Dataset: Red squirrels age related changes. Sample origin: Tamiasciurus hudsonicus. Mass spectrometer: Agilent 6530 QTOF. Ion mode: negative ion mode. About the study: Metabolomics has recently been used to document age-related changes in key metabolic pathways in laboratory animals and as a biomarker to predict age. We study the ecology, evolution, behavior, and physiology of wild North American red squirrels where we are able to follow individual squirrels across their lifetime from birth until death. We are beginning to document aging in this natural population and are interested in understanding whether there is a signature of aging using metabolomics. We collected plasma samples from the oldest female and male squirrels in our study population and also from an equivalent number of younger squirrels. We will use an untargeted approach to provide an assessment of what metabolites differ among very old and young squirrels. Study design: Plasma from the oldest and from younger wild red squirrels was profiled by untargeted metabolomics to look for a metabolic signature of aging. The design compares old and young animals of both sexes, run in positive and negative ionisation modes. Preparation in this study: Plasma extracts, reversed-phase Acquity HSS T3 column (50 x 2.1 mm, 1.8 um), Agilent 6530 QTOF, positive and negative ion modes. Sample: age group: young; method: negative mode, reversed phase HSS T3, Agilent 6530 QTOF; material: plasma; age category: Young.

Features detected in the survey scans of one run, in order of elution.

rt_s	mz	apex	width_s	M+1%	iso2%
1343	604.318	1.4e3	3	-	-
1343	136.892	1.4e3	4	-	-
1343	117.928	1.4e3	5	-	-
1343	279.166	1.3e3	6	-	-
1344	239.201	3.9e3	7	-	-
1344	241.217	3.5e3	4	17	-
1344	134.892	2.7e3	4	-	-
1344	163.897	2.3e3	5	-	-
1344	801.517	2.0e3	4	45	-
1344	443.279	1.5e3	3	-	-
1344	451.308	6.3e3	4	-	-
1344	373.168	5.3e3	5	22	14
1344	550.354	3.9e3	2	-	-
1344	526.294	3.2e3	3	-	-
1344	505.354	3.1e3	3	-	-
1344	969.711	2.2e3	2	-	-
1344	770.307	1.4e3	3	-	-
1344	573.295	1.2e3	2	-	-
1344	894.520	1.2e3	4	-	-
1345	638.278	5.5e3	7	40	18
1345	994.710	5.3e3	3	64	30
1345	811.540	3.0e3	3	61	-
1345	842.521	2.5e3	7	49	30
1345	652.293	7.3e3	6	43	-
1345	621.300	2.2e3	3	-	-
1345	463.294	1.5e3	9	-	-
1346	465.310	1.9e3	4	-	-
1346	714.505	1.5e3	8	-	-
1346	528.304	2.3e3	2	40	-
1346	984.657	1.3e3	3	61	-
1347	400.271	4.9e3	4	-	-
1347	421.204	2.3e3	3	-	-
1347	385.239	4.2e3	3	-	-
1347	425.327	4.2e3	5	34	-
1347	281.249	2.0e3	5	-	-
1347	906.586	1.3e3	3	-	-
1347	491.359	1.2e3	10	-	-
1348	957.597	3.4e3	3	47	18
1348	696.307	2.5e3	6	42	-
1348	714.277	1.9e3	6	34	-
1348	492.316	1.4e3	3	-	-
1348	633.487	1.2e3	2	-	-
1348	702.322	5.7e3	4	36	-
1348	832.516	2.2e3	8	59	-
1348	692.293	1.8e3	4	-	-
1348	163.898	1.8e3	3	-	-
1348	578.219	1.7e3	4	51	48
1348	119.908	1.5e3	10	-	-
1348	489.312	1.4e3	6	-	-
1348	536.253	1.4e3	3	-	-
1348	136.992	1.2e3	3	-	-
1348	764.293	1.2e3	4	-	-
1349	624.308	5.9e3	4	35	48
1349	535.365	5.4e3	4	48	-
1349	297.243	4.4e3	5	23	-
1349	339.214	3.5e3	3	-	-
1349	792.573	1.9e3	3	-	-
1349	770.312	1.9e3	4	-	-
1349	696.403	1.9e3	2	42	-
1349	504.301	1.6e3	4	-	-
1349	303.231	1.5e3	5	-	-
1349	541.335	4.0e3	6	-	-
1350	748.548	7.1e3	3	45	-
1350	356.130	6.3e3	5	-	-
1350	365.105	2.5e3	3	-	-
1350	816.536	2.3e3	3	57	-
1350	608.342	1.6e3	5	-	-
1350	319.162	1.5e3	6	-	-
1350	425.153	1.4e3	3	-	-
1350	650.390	1.3e3	4	-	-
1350	455.410	1.3e3	2	-	-
1350	884.521	1.2e3	2	-	-
1350	741.526	1.1e3	4	-	-
1350	616.362	7.7e3	3	44	12
1350	273.208	7.6e3	3	23	-
1350	346.102	6.8e3	3	-	-
1350	573.491	6.5e3	4	43	16
1350	477.393	6.5e3	3	-	-
1350	582.359	6.0e3	2	50	-
1350	559.476	5.6e3	4	45	22
1350	285.161	4.6e3	3	-	-
1350	863.559	4.0e3	23	-	-
1350	348.101	2.7e3	3	-	-
1350	739.538	2.5e3	2	-	-
1350	606.336	2.0e3	4	-	-
1350	431.171	1.9e3	6	-	-
1350	764.556	1.7e3	2	-	-
1350	347.109	1.7e3	3	-	-
1350	857.519	1.6e3	10	-	-
1350	342.151	1.6e3	3	-	-
1350	367.102	1.6e3	3	-	-
1350	132.939	1.5e3	3	-	-
1350	355.076	1.4e3	3	-	-
1350	597.343	1.4e3	3	-	-
1350	599.325	1.3e3	11	37	-
1351	439.341	3.8e3	4	35	-
1351	520.269	3.5e3	8	30	-
1351	804.534	2.6e3	2	-	-
1351	414.137	2.1e3	4	-	-
1351	447.276	2.0e3	4	-	-
1351	596.339	1.8e3	3	-	-
1351	528.309	1.8e3	4	-	-
1351	134.864	1.7e3	8	-	-
1351	814.525	1.6e3	3	51	-
1351	287.159	1.3e3	3	-	-
1351	736.548	7.3e3	3	41	-
1351	375.134	5.2e3	4	18	46
1351	640.296	4.2e3	4	41	-
1351	945.628	2.8e3	2	-	-
1351	423.275	2.1e3	3	-	-
1351	413.251	2.0e3	3	-	-
1351	313.168	1.9e3	5	-	-
1351	353.202	1.6e3	5	-	-
1351	872.527	1.3e3	2	72	-
1352	341.270	7.6e3	3	22	-
1352	612.307	5.6e3	3	-	-
1352	690.324	4.8e3	3	-	-
1352	494.325	4.1e3	3	-	-
1352	626.281	3.9e3	3	-	-
1352	473.361	2.8e3	3	-	-
1352	820.510	2.1e3	4	56	-
1352	313.235	1.8e3	2	-	-
1352	758.309	1.5e3	3	-	-
1352	363.249	1.4e3	5	-	-
1352	413.337	6.1e3	3	24	-
1352	415.283	2.7e3	3	-	-
1352	975.641	2.3e3	3	-	-
1352	680.293	1.8e3	3	-	-
1352	534.280	1.6e3	3	-	-
1352	632.368	1.4e3	3	-	-
1352	864.553	1.4e3	6	-	-
1353	810.563	5.3e3	3	49	17
1353	174.956	2.5e3	14	-	-
1353	339.198	2.0e3	3	-	-
1353	449.151	1.6e3	3	-	-
1353	474.176	1.6e3	3	-	-
1353	786.564	5.1e3	2	55	29
1353	516.322	4.5e3	3	-	-
1353	601.422	3.1e3	3	-	-
1353	633.489	3.0e3	4	41	-
1353	283.191	2.5e3	3	-	-
1353	707.395	2.0e3	3	-	-
1353	854.545	1.7e3	3	-	-
1353	645.554	1.5e3	2	-	-
1353	712.435	1.3e3	3	-	-
1354	660.353	6.2e3	4	37	47
1354	824.579	5.9e3	3	51	-
1354	577.423	5.0e3	3	40	-
1354	396.117	4.2e3	4	-	-
1354	706.397	2.5e3	4	-	-
1354	892.570	2.0e3	3	-	-
1354	518.320	1.9e3	3	-	-
1354	889.584	1.8e3	3	64	49
1354	678.314	1.6e3	3	-	-
1354	663.377	1.4e3	4	-	-
1354	392.167	1.4e3	3	-	-
1354	438.299	6.9e3	3	-	-
1354	313.193	6.1e3	2	19	31
1354	335.176	5.2e3	3	20	-
1354	682.389	4.9e3	4	58	-
1354	638.360	3.5e3	9	-	-
1354	657.367	3.3e3	4	50	-
1354	415.122	3.2e3	2	-	-
1354	407.159	2.9e3	4	-	-
1354	650.327	2.3e3	3	-	-
1354	639.377	2.3e3	3	-	-
1354	481.183	1.9e3	4	-	-
1354	858.529	1.8e3	4	73	61
1354	728.344	1.8e3	3	-	-
1354	403.156	1.7e3	3	-	-
1354	398.116	1.7e3	3	-	-
1354	132.940	1.7e3	8	-	-
1354	278.368	1.4e3	3	-	-
1354	893.560	1.4e3	3	-	-
1354	798.553	1.2e3	3	-	-
1355	609.491	7.1e3	4	46	25
1355	425.149	5.3e3	4	25	-
1355	406.145	4.9e3	4	-	-
1355	413.192	4.5e3	3	-	-
1355	464.153	2.3e3	4	-	-
1355	417.120	2.1e3	4	-	-
1355	128.949	1.9e3	12	-	-
1355	647.350	1.5e3	3	-	-
1355	377.440	1.2e3	11	-	-
1355	118.926	1.2e3	14	-	-
1355	450.171	6.4e3	4	32	15
1355	864.563	1.7e3	26	-	-
1355	451.330	1.6e3	4	-	-
1355	333.206	1.3e3	3	-	-
1355	102.953	1.2e3	5	-	-
1356	800.582	5.9e3	3	46	-
1356	379.273	5.1e3	25	-	-
1356	704.345	4.6e3	4	-	-
1356	550.350	1.4e3	3	-	-
1356	391.463	1.3e3	9	-	-
1356	626.323	5.5e3	4	33	45
1356	297.243	3.2e3	3	-	-
1356	985.664	3.1e3	3	63	29
1356	834.532	3.1e3	4	61	35
1356	530.294	2.1e3	3	43	-
1356	772.326	1.8e3	3	-	-
1356	641.297	1.7e3	9	-	-
1357	654.310	4.7e3	3	-	-
1357	508.341	3.8e3	3	-	-
1357	440.151	2.4e3	6	-	-
1357	694.309	2.1e3	3	-	-
1357	614.363	1.6e3	3	50	-
1357	691.408	6.7e3	4	51	17
1357	609.369	6.4e3	4	-	-
1357	426.171	5.8e3	5	-	-
1357	844.572	5.7e3	3	55	-
1357	648.366	4.0e3	4	-	-
1357	548.300	2.6e3	4	-	-
1357	912.559	2.0e3	3	-	-
1357	606.361	1.6e3	4	-	-
1357	902.532	1.2e3	3	-	-
1358	817.587	5.4e3	3	-	-
1358	819.582	3.4e3	2	-	-
1358	611.364	3.1e3	4	-	-
1358	373.126	3.0e3	2	-	-
1358	507.442	2.8e3	3	43	-
1358	842.606	2.7e3	3	77	-
1358	289.195	2.4e3	4	-	-
1358	665.403	2.2e3	4	-	-
1358	788.571	2.1e3	2	-	-
1358	368.168	2.0e3	4	-	-
1358	726.449	1.9e3	5	-	-
1358	659.381	1.7e3	4	-	-
1358	538.349	1.7e3	4	-	-
1358	759.398	1.5e3	3	-	-
1358	722.423	1.4e3	3	-	-
1358	588.373	1.4e3	2	-	-
1358	607.366	1.3e3	3	-	-
1358	716.405	1.3e3	6	-	-
1358	356.147	1.2e3	4	-	-
1358	399.150	1.2e3	3	-	-
1358	351.150	1.2e3	3	-	-
1358	389.193	6.3e3	3	22	-
1358	374.117	3.7e3	3	-	-
1358	379.159	3.6e3	4	25	-
1358	134.892	3.4e3	12	-	-
1358	599.339	2.5e3	3	46	72
1358	457.179	2.3e3	3	-	-
1358	668.408	1.8e3	3	-	-
1358	381.090	1.7e3	3	-	-
1358	867.591	1.5e3	4	-	-
1358	698.622	1.3e3	6	-	-
1358	530.304	1.2e3	3	-	-
1359	542.338	6.4e3	3	33	-
1359	337.153	5.2e3	5	25	13
1359	382.146	4.7e3	5	-	-
1359	760.588	3.4e3	3	49	-
1359	620.362	3.2e3	3	-	-
1359	101.935	3.1e3	14	-	-
1359	393.119	2.1e3	4	-	-
1359	451.163	1.7e3	3	-	-
1359	828.567	1.4e3	2	-	-
1359	694.415	1.3e3	5	-	-
1359	642.379	1.2e3	4	-	-
1359	865.576	1.2e3	6	-	-
1359	401.148	5.6e3	6	24	38
1359	375.273	4.5e3	3	-	-
1359	464.312	4.4e3	4	-	-
1359	622.384	2.1e3	4	60	-
1359	639.370	1.9e3	5	-	-
1359	180.973	1.3e3	13	-	-
1360	365.246	6.5e3	3	-	-
1360	578.421	1.3e3	4	-	-
1360	417.301	5.9e3	3	27	-
1360	594.376	3.2e3	3	-	-
1360	307.227	3.1e3	3	-	-
1360	609.503	1.6e3	2	-	-
1360	684.398	1.3e3	4	-	-
1360	882.541	1.2e3	2	-	-
1361	657.508	6.5e3	3	45	-
1361	474.172	5.3e3	2	-	-
1361	640.294	3.6e3	5	-	-
1361	892.565	3.5e3	2	60	-
1361	625.423	3.1e3	2	-	-
1361	913.583	2.8e3	2	-	-
1361	731.399	2.3e3	3	-	-
1361	449.148	2.1e3	3	-	-
1361	430.145	2.1e3	4	-	-
1361	654.310	5.6e3	6	-	-
1361	705.364	4.8e3	3	43	45
1361	450.300	4.8e3	3	-	-
1361	961.586	4.4e3	2	56	63
1361	488.157	1.4e3	9	-	-
1362	901.583	1.6e3	2	76	-
1362	708.649	1.3e3	9	-	-
1362	670.394	1.5e3	5	-	-
1362	645.369	1.5e3	2	46	-
1363	587.507	5.2e3	3	37	-
1363	309.205	4.7e3	3	-	-
1363	548.297	4.5e3	4	33	-
1363	764.575	3.9e3	2	-	-
1363	287.223	3.7e3	4	-	-
1363	414.172	3.3e3	2	-	-
1363	573.491	3.1e3	3	34	-
1363	255.233	1.5e3	3	-	-
1363	389.149	1.4e3	3	-	-
1363	671.394	1.2e3	5	-	-
1363	884.599	2.3e3	3	-	-
1363	672.403	1.4e3	3	-	-
1363	961.625	1.3e3	5	-	-
1364	653.449	5.1e3	3	-	-
1364	500.188	3.6e3	2	-	-
1364	476.188	2.7e3	3	-	-
1364	299.258	2.4e3	4	-	-
1364	698.413	1.8e3	3	-	-
1364	627.327	1.5e3	3	-	-
1364	659.507	6.3e3	3	52	-
1364	710.418	5.0e3	5	-	-
1364	734.422	3.7e3	4	56	-
1364	967.629	3.7e3	2	-	-
1364	894.584	2.9e3	2	-	-
1364	477.184	1.6e3	6	-	-
1365	666.396	6.6e3	3	62	-
1365	919.631	6.2e3	2	-	-
1365	870.584	6.1e3	3	56	-
1365	943.632	5.0e3	2	-	-
1365	711.417	4.4e3	5	46	-
1365	403.158	3.8e3	4	41	-
1365	691.406	3.0e3	3	39	-
1365	439.209	2.8e3	3	-	-
1365	697.438	2.3e3	2	-	-
1365	938.576	1.9e3	2	53	-
1365	452.310	1.9e3	3	-	-
1365	483.302	1.7e3	4	-	-
1365	387.190	1.3e3	2	-	-
1365	920.647	6.4e3	4	-	-
1365	321.176	3.9e3	5	-	-
1365	673.441	3.8e3	2	-	-
1365	438.204	3.7e3	3	-	-
1365	422.133	2.8e3	3	-	-
1365	685.407	2.2e3	4	-	-
1365	980.664	2.1e3	3	-	-
1365	907.673	2.1e3	3	-	-
1365	923.639	1.3e3	4	-	-
1365	942.884	1.3e3	3	68	-
1365	730.430	1.2e3	3	-	-
1365	742.434	1.2e3	3	-	-
1366	436.125	6.8e3	3	35	70
1366	379.265	6.3e3	3	25	-
1366	945.645	5.3e3	4	60	-
1366	662.393	5.0e3	4	-	-
1366	191.860	5.0e3	3	-	-
1366	193.857	4.8e3	2	-	-
1366	877.658	4.8e3	3	62	22
1366	466.167	4.6e3	7	42	-
1366	663.396	4.5e3	4	48	-
1366	444.070	3.9e3	3	-	-
1366	459.289	3.7e3	2	-	-
1366	424.155	3.2e3	5	-	-
1366	215.032	3.2e3	4	-	-
1366	155.865	2.6e3	3	-	-
1366	132.941	2.2e3	7	-	-
1366	680.388	1.9e3	3	-	-
1366	419.316	1.8e3	6	-	-
1366	893.623	1.7e3	3	-	-
1366	443.294	1.7e3	3	-	-
1366	665.404	1.6e3	5	-	-
1366	425.159	1.6e3	4	-	-
1366	446.148	1.6e3	5	-	-
1366	729.393	1.5e3	5	-	-
1366	490.166	1.3e3	5	-	-
1366	990.677	1.3e3	3	-	-
1366	110.976	1.3e3	5	-	-
1366	888.562	1.2e3	6	-	-
1366	135.897	1.2e3	4	-	-
1366	860.547	1.2e3	8	-	-
1366	658.391	5.2e3	4	-	-
1366	405.176	5.0e3	3	29	42
1366	700.397	4.7e3	4	72	37
1366	717.433	4.4e3	3	54	-
1366	153.868	4.4e3	3	-	-
1366	951.662	4.0e3	3	65	-
1366	659.395	3.8e3	4	42	-
1366	639.414	3.5e3	4	-	-
1366	456.139	3.3e3	3	-	-
1366	387.254	3.1e3	4	30	-
1366	377.166	2.4e3	4	-	-
1366	963.624	2.3e3	4	94	-
1366	492.114	2.1e3	3	-	-
1366	494.107	2.0e3	2	-	-
1366	732.428	1.8e3	4	-	-
1366	414.130	1.8e3	3	-	-
1366	676.405	1.8e3	4	-	-
1366	502.172	1.6e3	4	-	-
1366	458.137	1.5e3	3	-	-
1366	684.414	1.5e3	5	-	-
1366	703.494	1.4e3	4	-	-
1366	469.271	1.4e3	7	-	-
1366	935.633	1.4e3	4	-	-
1366	725.580	1.4e3	4	56	-
1366	293.179	1.3e3	5	-	-
1366	966.623	1.3e3	5	-	-
1366	508.126	1.2e3	2	-	-
1366	102.933	1.2e3	6	-	-
1366	747.455	1.2e3	4	-	-
